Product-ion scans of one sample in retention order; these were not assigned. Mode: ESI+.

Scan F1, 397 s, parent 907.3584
515.1962=0.007,
808.3251=0.008,
886.3804=0.008,
887.3866=0.012,
907.3574=1.000

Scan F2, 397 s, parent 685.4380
184.8588=0.023,
186.9640=0.016,
229.1324=0.012,
230.0886=0.018,
243.1118=0.012,
267.1002=0.013,
284.8095=0.012,
356.2105=0.013,
443.1882=0.011,
519.2613=0.076,
520.2630=0.025,
683.4642=0.014,
685.4382=1.000

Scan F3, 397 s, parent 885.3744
119.0453=0.611,
120.0495=0.049,
377.0465=0.088,
455.0946=0.053,
495.1338=0.046,
571.1655=0.055,
649.2125=0.176,
650.2177=0.085,
689.2461=0.254,
690.2395=0.051,
729.2847=0.095,
767.2897=0.494,
768.2984=0.234,
769.2972=0.078,
807.3295=0.320,
808.3287=0.153,
809.3339=0.110,
885.3766=1.000

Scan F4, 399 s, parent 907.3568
124.0477=0.018,
344.7815=0.011,
366.8036=0.015,
515.1984=0.018,
528.2907=0.012,
547.4490=0.012,
886.3736=0.014,
907.3588=1.000

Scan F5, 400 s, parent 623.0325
184.8590=0.081,
289.9285=0.043,
331.9398=0.070,
351.9541=0.059,
393.9647=0.133,
413.9696=0.100,
415.9599=0.082,
416.9526=0.044,
455.9833=0.126,
457.9751=0.066,
475.9883=0.125,
477.9823=0.370,
520.0024=0.050,
540.0043=0.817,
541.0101=0.072,
558.0142=0.283,
559.0139=0.068,
623.0324=1.000

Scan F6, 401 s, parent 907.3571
124.0480=0.060,
184.8629=0.053,
247.1435=0.076,
284.7988=0.067,
446.7115=0.066,
527.2803=0.082,
554.8900=0.048,
907.3565=1.000

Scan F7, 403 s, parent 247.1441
80.8984=0.050,
107.0164=0.090,
124.0478=1.000,
148.0525=0.187,
162.8753=0.063,
166.9761=0.081,
184.8600=0.303

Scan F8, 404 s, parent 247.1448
80.8978=0.095,
83.0113=0.050,
104.9476=0.108,
107.0158=0.109,
124.0470=1.000,
125.0552=0.112,
148.0510=0.397,
149.0566=0.050,
184.8598=0.323

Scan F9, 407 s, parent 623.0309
184.8598=0.170,
284.7975=0.065,
287.9258=0.060,
289.9315=0.079,
373.9523=0.050,
393.9600=0.199,
395.9574=0.052,
413.9656=0.159,
415.9644=0.071,
455.9773=0.134,
467.4052=0.067,
475.9917=0.135,
477.9821=0.319,
540.0011=0.970,
541.0035=0.085,
558.0146=0.299,
559.0125=0.056,
623.0306=1.000

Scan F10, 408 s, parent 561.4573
123.0012=0.017,
184.8588=0.070,
185.8624=0.029,
242.8245=0.020,
266.8693=0.016,
346.7712=0.019,
347.2473=0.015,
360.1730=0.013,
437.4073=0.012,
459.3825=0.058,
460.3915=0.028,
519.2615=0.023,
558.4739=0.012,
559.1400=0.017,
559.3181=0.011,
559.4122=0.024,
559.5168=0.149,
561.4583=1.000

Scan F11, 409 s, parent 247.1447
80.8992=0.097,
84.0142=0.041,
104.9511=0.059,
107.0176=0.062,
107.9243=0.070,
124.0471=1.000,
148.0509=0.259,
165.0811=0.086,
184.8595=0.118

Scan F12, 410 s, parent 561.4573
175.0093=0.033,
184.8592=0.232,
185.8609=0.059,
202.8739=0.034,
205.0499=0.034,
228.9606=0.047,
229.1326=0.158,
246.0738=0.032,
279.1009=0.032,
310.2922=0.060,
337.1006=0.057,
346.7727=0.086,
459.3897=0.046,
519.2562=0.060,
558.4332=0.087,
559.3839=0.036,
559.5169=0.565,
561.4579=1.000

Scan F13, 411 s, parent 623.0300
184.8594=0.171,
289.9236=0.071,
331.9412=0.122,
351.9547=0.065,
393.9608=0.165,
413.9710=0.123,
415.9638=0.112,
455.9812=0.164,
457.9725=0.082,
475.9841=0.192,
477.9828=0.339,
481.4197=0.187,
540.0023=0.878,
541.0004=0.075,
558.0136=0.224,
559.0143=0.081,
620.4525=0.068,
623.0310=1.000

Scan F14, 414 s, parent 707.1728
104.9480=0.074,
162.8736=0.056,
184.8594=0.122,
225.0318=0.051,
284.7961=0.041,
299.0454=0.044,
356.0640=0.049,
357.0538=0.097,
360.0197=0.051,
363.1879=0.039,
373.0841=0.041,
495.2620=0.081,
508.6792=0.041,
551.3342=0.046,
607.3866=0.059,
608.4002=0.056,
705.4836=0.053,
707.1716=1.000

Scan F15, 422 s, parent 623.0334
104.9494=0.068,
183.1464=0.072,
184.8563=0.223,
291.9216=0.075,
331.9382=0.100,
351.9412=0.073,
393.9587=0.230,
413.9674=0.177,
415.9679=0.119,
455.9825=0.184,
475.9882=0.180,
477.9805=0.303,
481.4213=0.221,
482.4219=0.112,
540.0045=0.895,
541.0084=0.113,
558.0149=0.296,
623.0343=1.000

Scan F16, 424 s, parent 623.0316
184.8581=0.193,
331.9443=0.086,
373.9574=0.049,
393.9638=0.198,
413.9619=0.078,
415.9619=0.116,
446.7070=0.062,
455.9799=0.118,
475.9845=0.179,
477.9855=0.321,
478.9793=0.063,
481.4174=0.159,
482.4253=0.058,
540.0029=0.615,
558.0162=0.238,
621.3743=0.055,
621.4236=0.062,
623.0315=1.000

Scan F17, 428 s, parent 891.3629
184.8600=0.014,
257.1162=0.009,
316.8896=0.009,
327.8221=0.010,
337.0923=0.009,
346.7783=0.009,
383.2221=0.014,
415.1346=0.043,
457.2394=0.011,
891.3613=1.000

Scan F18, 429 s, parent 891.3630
266.8677=0.005,
415.1332=0.037,
416.1409=0.012,
499.1880=0.006,
891.3633=1.000

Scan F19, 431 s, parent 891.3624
107.9203=0.005,
132.9492=0.005,
184.8584=0.008,
242.8239=0.006,
266.8742=0.007,
284.7969=0.007,
415.1389=0.034,
416.1404=0.010,
447.7071=0.006,
500.1880=0.006,
587.5443=0.005,
887.7439=0.005,
889.6097=0.006,
891.3632=1.000

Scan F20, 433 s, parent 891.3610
132.9468=0.013,
184.8603=0.027,
303.0675=0.012,
334.8703=0.013,
337.0904=0.016,
415.1334=0.035,
446.7013=0.013,
513.6953=0.014,
685.4276=0.018,
806.0393=0.015,
891.3605=1.000

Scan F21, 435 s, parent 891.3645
184.8593=0.039,
228.9613=0.035,
301.1956=0.023,
326.8313=0.030,
329.1391=0.024,
415.1391=0.065,
587.5546=0.025,
891.3585=1.000

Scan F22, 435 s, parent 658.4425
104.9520=0.087,
120.9262=0.222,
177.9938=0.171,
179.0363=0.092,
183.1469=0.096,
184.8600=0.309,
284.7950=0.085,
481.4203=1.000,
482.4314=0.249,
483.4271=0.090,
503.4054=0.693,
504.4042=0.331,
519.2579=0.161,
587.5411=0.098,
601.3876=0.541,
602.3899=0.276,
655.5130=0.081,
658.4506=0.164

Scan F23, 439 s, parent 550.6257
137.0205=0.020,
138.0278=0.016,
179.0773=0.017,
181.0484=0.020,
184.8599=0.189,
185.8606=0.021,
209.9208=0.021,
237.0873=0.030,
244.8259=0.020,
266.8718=0.022,
267.0962=0.017,
298.3307=0.021,
346.7795=0.020,
347.7669=0.017,
385.1681=0.027,
469.3176=0.018,
547.3138=0.018,
550.6291=1.000

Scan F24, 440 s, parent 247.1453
80.8978=0.051,
83.0097=0.043,
104.9495=0.134,
107.0169=0.090,
124.0475=1.000,
125.0493=0.081,
148.0531=0.242,
165.0802=0.133,
184.8592=0.218

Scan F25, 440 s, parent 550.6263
102.9700=0.014,
104.9471=0.049,
123.0025=0.019,
181.0570=0.028,
184.8601=0.147,
185.8591=0.014,
195.0701=0.015,
196.9819=0.015,
204.8911=0.013,
242.8255=0.019,
266.8727=0.022,
298.3250=0.032,
326.1917=0.022,
369.1769=0.015,
469.3152=0.027,
471.3349=0.021,
547.3625=0.015,
550.6260=1.000

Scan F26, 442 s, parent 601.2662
104.9477=0.039,
175.0017=0.033,
184.8555=0.053,
186.9633=0.025,
209.9168=0.025,
235.1081=0.044,
261.1045=0.021,
266.8758=0.033,
284.7993=0.026,
346.7850=0.024,
360.1866=0.022,
517.3757=0.025,
519.2580=1.000,
520.2591=0.369,
521.2646=0.091,
599.2711=0.026,
599.3798=0.024,
599.5087=0.028

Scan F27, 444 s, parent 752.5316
138.0181=0.052,
184.8613=0.045,
186.9667=0.039,
242.8173=0.036,
366.8031=0.041,
509.4592=0.048,
510.2954=0.094,
511.3017=0.069,
519.2550=0.082,
520.2538=0.039,
524.3188=0.084,
587.5513=0.137,
588.5415=0.048,
685.4370=0.270,
686.4427=0.104,
687.4435=0.042,
749.3997=0.040,
752.5336=1.000

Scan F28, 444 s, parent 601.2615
104.9497=0.033,
162.0145=0.035,
175.0013=0.023,
184.8561=0.045,
186.9661=0.055,
197.0497=0.027,
209.0524=0.022,
255.0989=0.029,
268.9741=0.030,
323.1258=0.025,
326.1602=0.028,
366.8108=0.023,
519.2571=1.000,
520.2596=0.315,
521.2559=0.043,
543.4799=0.022,
599.3367=0.047,
599.5015=0.048

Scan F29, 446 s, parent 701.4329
104.9472=0.047,
123.0038=0.022,
132.9516=0.022,
163.0411=0.029,
184.8608=0.046,
186.9662=0.023,
203.0418=0.029,
337.1034=0.023,
346.7759=0.029,
459.1934=0.043,
519.2609=0.040,
559.5184=0.035,
698.5057=0.045,
699.0000=0.026,
699.3364=0.024,
699.5464=0.042,
699.5940=0.030,
701.4365=1.000

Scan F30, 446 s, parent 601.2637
107.9220=0.023,
148.8896=0.023,
169.0999=0.023,
184.8600=0.090,
186.9669=0.030,
242.8232=0.031,
268.9750=0.038,
284.7952=0.073,
371.1490=0.029,
519.2556=1.000,
520.2603=0.326,
521.2595=0.074,
521.3090=0.025,
598.4777=0.034,
599.3096=0.033,
599.3716=0.030,
599.4547=0.031,
599.4988=0.073

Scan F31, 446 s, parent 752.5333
88.0651=0.062,
138.0170=0.030,
169.0415=0.030,
184.8592=0.059,
271.1015=0.032,
346.7758=0.035,
448.8129=0.037,
510.3001=0.107,
519.2573=0.091,
524.3188=0.109,
525.3105=0.036,
587.5500=0.117,
588.5446=0.044,
685.4371=0.159,
686.4419=0.039,
749.6476=0.038,
750.5292=0.032,
752.5327=1.000

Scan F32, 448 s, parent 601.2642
104.9486=0.032,
120.9470=0.019,
175.0038=0.018,
183.0324=0.027,
184.8598=0.092,
186.9682=0.051,
197.0527=0.026,
242.8242=0.018,
337.0992=0.033,
339.1641=0.019,
458.2725=0.020,
461.2235=0.023,
519.2574=1.000,
520.2614=0.309,
521.2643=0.067,
579.9281=0.023,
598.4882=0.021,
599.4929=0.053

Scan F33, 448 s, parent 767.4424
102.0840=0.133,
181.0537=0.035,
184.8586=0.068,
190.9965=0.031,
228.9611=0.025,
288.0435=0.027,
446.6977=0.026,
519.2548=0.094,
520.2668=0.027,
608.3937=0.025,
681.4266=0.029,
685.2894=0.033,
685.4388=1.000,
686.4426=0.411,
687.4409=0.082,
764.7012=0.025,
765.4092=0.051,
765.4706=0.036

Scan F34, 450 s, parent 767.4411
102.0841=0.073,
168.0338=0.033,
184.8595=0.051,
193.0568=0.033,
197.0480=0.035,
204.0569=0.030,
226.0437=0.040,
519.2531=0.131,
520.2563=0.038,
524.3181=0.250,
525.3228=0.082,
587.5427=0.042,
685.4390=1.000,
686.4376=0.466,
687.4377=0.065,
765.4186=0.093,
765.4817=0.047,
767.4468=0.035

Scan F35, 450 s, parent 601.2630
80.8999=0.026,
104.9508=0.065,
139.0344=0.024,
175.0018=0.028,
184.8594=0.106,
185.8567=0.029,
186.9656=0.081,
197.0475=0.024,
228.9576=0.031,
233.0970=0.024,
295.1320=0.028,
519.2579=1.000,
520.2612=0.407,
521.2811=0.033,
598.3956=0.029,
599.3346=0.038,
599.4900=0.078,
599.5447=0.033

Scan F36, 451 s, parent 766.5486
102.0839=0.036,
123.0026=0.009,
138.0177=0.043,
168.0344=0.011,
186.0464=0.013,
186.9677=0.012,
193.0574=0.009,
204.0614=0.008,
295.1080=0.008,
519.2578=0.015,
524.3165=0.172,
525.3203=0.077,
681.4244=0.015,
685.4376=0.192,
686.4410=0.101,
687.4420=0.019,
723.3587=0.008,
766.5483=1.000

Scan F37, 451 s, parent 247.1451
80.8988=0.065,
124.0472=1.000,
125.0495=0.095,
148.0525=0.316,
165.0808=0.071,
184.8594=0.151,
189.0873=0.052

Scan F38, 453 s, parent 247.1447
80.8987=0.125,
104.9553=0.048,
124.0472=1.000,
125.0507=0.067,
148.0512=0.173,
149.0566=0.058,
165.0815=0.133,
166.9744=0.108,
184.8600=0.130,
189.0845=0.046

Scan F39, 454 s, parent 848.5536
144.0300=0.014,
186.9651=0.038,
300.0844=0.020,
355.0597=0.012,
524.3170=0.043,
525.3204=0.028,
564.3090=0.017,
685.4371=0.149,
686.4386=0.082,
687.4501=0.024,
766.5472=1.000,
767.5516=0.452,
768.5574=0.114,
769.5597=0.022,
788.5287=0.011

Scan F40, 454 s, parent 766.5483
102.0830=0.009,
126.0159=0.015,
138.0184=0.021,
144.0305=0.008,
168.0338=0.011,
186.0471=0.016,
204.0603=0.013,
226.0426=0.015,
284.0961=0.006,
299.2413=0.007,
519.2589=0.008,
524.3168=0.163,
525.3193=0.056,
526.3201=0.010,
685.4358=0.043,
686.4451=0.026,
687.4439=0.006,
766.5484=1.000

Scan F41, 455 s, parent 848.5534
300.0848=0.017,
355.0563=0.020,
524.3171=0.060,
525.3209=0.017,
564.3125=0.011,
685.4373=0.096,
686.4474=0.031,
766.5469=1.000,
767.5517=0.418,
768.5563=0.135,
769.5521=0.025

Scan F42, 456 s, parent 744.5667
126.0151=0.268,
126.9970=0.032,
127.0220=0.044,
138.0177=0.895,
139.0245=0.077,
144.0299=0.221,
168.0331=0.501,
169.0398=0.062,
186.0461=0.667,
187.0503=0.130,
204.0598=1.000,
205.0621=0.120,
685.4385=0.062,
686.4431=0.068,
741.4397=0.054,
741.5934=0.049,
742.4245=0.064,
742.5943=0.032

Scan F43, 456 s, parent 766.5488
102.0842=0.006,
126.0161=0.012,
138.0180=0.028,
144.0294=0.010,
168.0346=0.011,
186.0462=0.019,
204.0580=0.011,
226.0457=0.018,
244.0510=0.007,
284.0939=0.007,
299.2432=0.008,
519.2571=0.010,
524.3160=0.168,
525.3195=0.053,
526.3203=0.010,
685.4376=0.070,
686.4409=0.029,
766.5483=1.000

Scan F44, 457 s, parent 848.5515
104.9502=0.019,
123.0040=0.018,
223.0419=0.016,
299.0419=0.022,
300.0915=0.015,
355.0601=0.048,
356.0545=0.024,
359.0088=0.014,
429.0816=0.014,
445.1093=0.021,
524.3152=0.081,
525.3254=0.027,
685.4426=0.173,
686.4459=0.112,
687.4438=0.042,
766.5488=1.000,
767.5546=0.462,
768.5575=0.117

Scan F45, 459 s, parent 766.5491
100.0686=0.010,
102.0830=0.032,
104.9496=0.017,
126.0120=0.009,
138.0170=0.047,
144.0337=0.015,
184.8639=0.010,
226.0455=0.017,
510.3022=0.011,
519.2557=0.026,
524.3163=0.125,
525.3201=0.056,
526.3170=0.011,
685.4393=0.322,
686.4409=0.158,
687.4453=0.047,
763.4245=0.008,
766.5494=1.000

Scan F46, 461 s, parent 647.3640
137.0202=0.014,
175.0034=0.016,
181.0529=0.024,
184.8587=0.027,
237.0863=0.018,
337.0959=0.026,
419.3047=0.015,
481.4146=0.016,
520.2702=0.014,
585.5161=0.016,
587.5449=0.058,
588.5458=0.026,
644.5731=0.026,
644.6288=0.015,
645.3555=0.018,
645.4681=0.022,
645.5444=0.027,
647.3648=1.000

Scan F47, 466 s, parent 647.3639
104.9474=0.009,
115.0471=0.009,
122.9989=0.009,
175.0009=0.008,
193.0565=0.008,
195.0683=0.010,
223.0716=0.008,
254.9658=0.009,
337.0982=0.008,
481.2600=0.008,
587.5528=0.029,
608.4133=0.060,
609.4239=0.013,
610.4254=0.012,
644.6080=0.015,
645.4803=0.010,
645.5494=0.015,
647.3642=1.000

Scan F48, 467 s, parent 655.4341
80.8976=0.062,
104.9492=0.075,
184.8590=0.128,
186.9667=0.062,
231.0337=0.059,
244.1109=0.059,
266.8729=0.055,
325.1423=0.063,
337.0909=0.085,
417.2194=0.064,
445.2607=0.242,
446.2609=0.083,
460.2876=0.824,
461.2861=0.309,
503.3966=0.092,
519.2628=0.119,
601.3938=0.066,
655.4339=1.000

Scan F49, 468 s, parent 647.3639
104.9473=0.023,
184.8600=0.016,
186.9682=0.035,
227.0124=0.014,
228.9594=0.016,
239.1004=0.014,
295.1341=0.015,
380.2664=0.014,
587.5496=0.034,
608.4186=0.141,
609.4238=0.053,
644.4538=0.022,
644.5490=0.021,
645.3452=0.021,
645.4367=0.016,
645.5039=0.037,
645.5751=0.026,
647.3630=1.000

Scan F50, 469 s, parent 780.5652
126.0158=0.007,
138.0187=0.022,
144.0285=0.011,
168.0319=0.015,
186.0463=0.007,
186.9662=0.012,
198.9532=0.006,
204.0619=0.012,
226.0481=0.016,
237.0910=0.007,
299.2464=0.007,
524.3148=0.114,
525.3157=0.021,
526.3108=0.013,
538.3324=0.071,
539.3317=0.021,
778.6505=0.006,
780.5651=1.000

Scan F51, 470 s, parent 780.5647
138.0194=0.019,
144.0304=0.008,
168.0310=0.015,
184.8592=0.006,
186.0456=0.014,
186.9646=0.010,
204.0642=0.008,
226.0452=0.014,
244.0585=0.007,
268.9821=0.006,
510.2998=0.008,
524.3169=0.092,
525.3199=0.024,
526.3298=0.009,
538.3326=0.062,
539.3413=0.011,
777.5621=0.006,
780.5655=1.000

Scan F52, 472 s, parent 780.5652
98.0164=0.008,
116.1024=0.022,
126.0150=0.007,
138.0176=0.026,
168.0330=0.016,
175.0030=0.011,
186.0462=0.015,
204.0603=0.011,
226.0444=0.015,
268.9766=0.006,
284.1018=0.007,
524.3164=0.084,
525.3187=0.029,
526.3154=0.009,
538.3310=0.066,
539.3341=0.021,
777.5629=0.011,
780.5657=1.000

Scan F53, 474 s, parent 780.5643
126.0154=0.016,
138.0179=0.032,
144.0302=0.006,
168.0334=0.010,
186.0474=0.007,
204.0589=0.011,
226.0447=0.021,
284.0929=0.007,
524.3157=0.112,
525.3162=0.046,
526.3296=0.008,
538.3322=0.059,
539.3362=0.019,
780.5641=1.000

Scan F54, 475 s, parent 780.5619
116.1019=0.026,
126.0161=0.018,
138.0185=0.040,
168.0322=0.021,
184.8592=0.015,
195.0709=0.009,
204.0554=0.009,
226.0476=0.013,
284.0904=0.016,
321.1822=0.007,
519.2612=0.008,
524.3121=0.099,
525.3121=0.033,
538.3304=0.074,
539.3294=0.023,
701.4263=0.011,
777.4290=0.008,
780.5619=1.000

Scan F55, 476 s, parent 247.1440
124.0469=1.000,
125.0501=0.115,
148.0499=0.147,
165.0769=0.047,
166.9755=0.126,
184.8576=0.091

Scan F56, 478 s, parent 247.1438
80.8996=0.054,
83.0109=0.043,
104.9494=0.117,
124.0471=1.000,
148.0518=0.120,
162.9642=0.050,
165.0795=0.073,
166.9784=0.098,
185.8594=0.059

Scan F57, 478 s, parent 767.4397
102.0834=0.068,
104.0640=0.018,
104.9472=0.019,
230.9080=0.017,
271.9544=0.018,
369.1762=0.018,
519.2548=0.064,
520.2587=0.018,
615.5760=0.017,
685.4356=1.000,
686.4365=0.401,
687.4400=0.108,
703.4564=0.020,
765.4221=0.039

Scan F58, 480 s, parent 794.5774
126.0144=0.029,
130.1187=0.024,
168.0346=0.012,
175.0072=0.015,
186.0444=0.016,
186.9637=0.020,
196.9638=0.011,
279.1054=0.010,
512.6846=0.011,
519.2566=0.016,
524.3133=0.132,
525.3200=0.025,
552.3427=0.036,
553.3467=0.009,
661.5135=0.011,
791.5225=0.014,
791.5853=0.009,
794.5802=1.000

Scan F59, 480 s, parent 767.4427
102.0495=0.028,
102.0835=0.188,
104.9470=0.050,
123.0023=0.026,
126.0155=0.041,
138.0185=0.067,
168.0330=0.050,
185.8604=0.033,
186.9655=0.047,
195.0685=0.027,
204.0607=0.031,
209.0557=0.032,
519.2556=0.105,
520.2573=0.047,
685.4362=1.000,
686.4417=0.547,
687.4440=0.085,
765.4291=0.059

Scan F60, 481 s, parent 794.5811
104.9500=0.013,
126.0161=0.015,
132.9483=0.011,
138.0205=0.015,
146.9671=0.006,
168.0337=0.017,
186.0468=0.016,
186.9680=0.007,
204.0590=0.011,
226.0464=0.016,
244.9302=0.006,
268.9762=0.007,
397.2049=0.006,
524.3160=0.120,
525.3182=0.034,
552.3472=0.064,
553.3735=0.007,
794.5803=1.000

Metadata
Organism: Paenibacillus peoriae
Instrument: impact HD
Preparation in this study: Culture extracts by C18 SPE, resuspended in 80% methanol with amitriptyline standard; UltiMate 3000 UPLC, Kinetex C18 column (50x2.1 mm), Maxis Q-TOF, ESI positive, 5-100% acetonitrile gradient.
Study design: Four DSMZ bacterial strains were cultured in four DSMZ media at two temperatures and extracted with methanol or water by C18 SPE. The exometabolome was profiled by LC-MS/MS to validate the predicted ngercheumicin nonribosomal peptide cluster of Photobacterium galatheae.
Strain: DSM 8320
Extract: methanol
Medium: DSMZ medium 535
Setting: growth temperature 28 C
Study: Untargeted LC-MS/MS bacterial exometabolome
